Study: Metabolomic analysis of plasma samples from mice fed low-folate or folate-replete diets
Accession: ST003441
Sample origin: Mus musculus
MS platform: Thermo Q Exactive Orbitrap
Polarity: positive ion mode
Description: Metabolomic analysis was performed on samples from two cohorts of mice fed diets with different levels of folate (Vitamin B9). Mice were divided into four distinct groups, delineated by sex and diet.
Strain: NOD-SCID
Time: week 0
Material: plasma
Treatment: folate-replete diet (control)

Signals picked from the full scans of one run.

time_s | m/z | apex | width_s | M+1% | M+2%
321 | 314.088 | 1.2e5 | 8 | - | -
321 | 861.427 | 1.2e5 | 11 | - | -
321 | 250.988 | 1.1e5 | 24 | - | -
321 | 156.066 | 9.2e4 | 15 | - | -
321 | 141.091 | 8.1e4 | 17 | - | -
321 | 183.069 | 7.8e4 | 11 | - | -
321 | 422.184 | 7.6e4 | 17 | - | -
321 | 125.096 | 7.4e4 | 12 | - | -
322 | 228.098 | 4.7e5 | 17 | - | -
322 | 175.123 | 4.5e5 | 17 | - | -
322 | 842.402 | 2.4e5 | 24 | 109 | -
322 | 92.639 | 1.4e5 | 14 | - | -
322 | 84.509 | 1.0e5 | 12 | - | -
322 | 210.113 | 8.7e4 | 18 | - | -
323 | 237.123 | 7.2e5 | 17 | 14 | -
323 | 255.134 | 4.7e5 | 16 | - | -
323 | 148.112 | 1.8e5 | 14 | - | -
323 | 128.954 | 1.7e5 | 19 | - | -
323 | 128.082 | 1.2e5 | 19 | - | -
323 | 841.401 | 1.2e5 | 7 | - | -
323 | 137.082 | 1.0e5 | 7 | - | -
323 | 92.676 | 9.7e4 | 12 | - | -
323 | 92.602 | 9.6e4 | 12 | - | -
323 | 157.097 | 9.1e4 | 27 | - | -
324 | 294.155 | 2.3e5 | 10 | - | -
324 | 455.188 | 2.2e5 | 19 | - | -
324 | 338.087 | 1.7e5 | 20 | - | -
324 | 439.185 | 1.7e5 | 23 | - | -
324 | 178.086 | 1.6e5 | 20 | - | -
324 | 162.076 | 1.4e5 | 23 | - | -
324 | 219.113 | 1.3e5 | 16 | - | -
324 | 302.171 | 1.2e5 | 29 | - | -
324 | 251.054 | 9.1e4 | 34 | - | -
324 | 212.033 | 8.1e4 | 12 | - | -
324 | 198.088 | 8.0e4 | 11 | - | -
324 | 574.317 | 7.9e4 | 31 | - | -
325 | 829.419 | 6.4e5 | 42 | - | -
325 | 283.140 | 2.9e5 | 25 | - | -
325 | 430.302 | 1.1e5 | 38 | - | -
326 | 250.080 | 8.3e4 | 20 | - | -
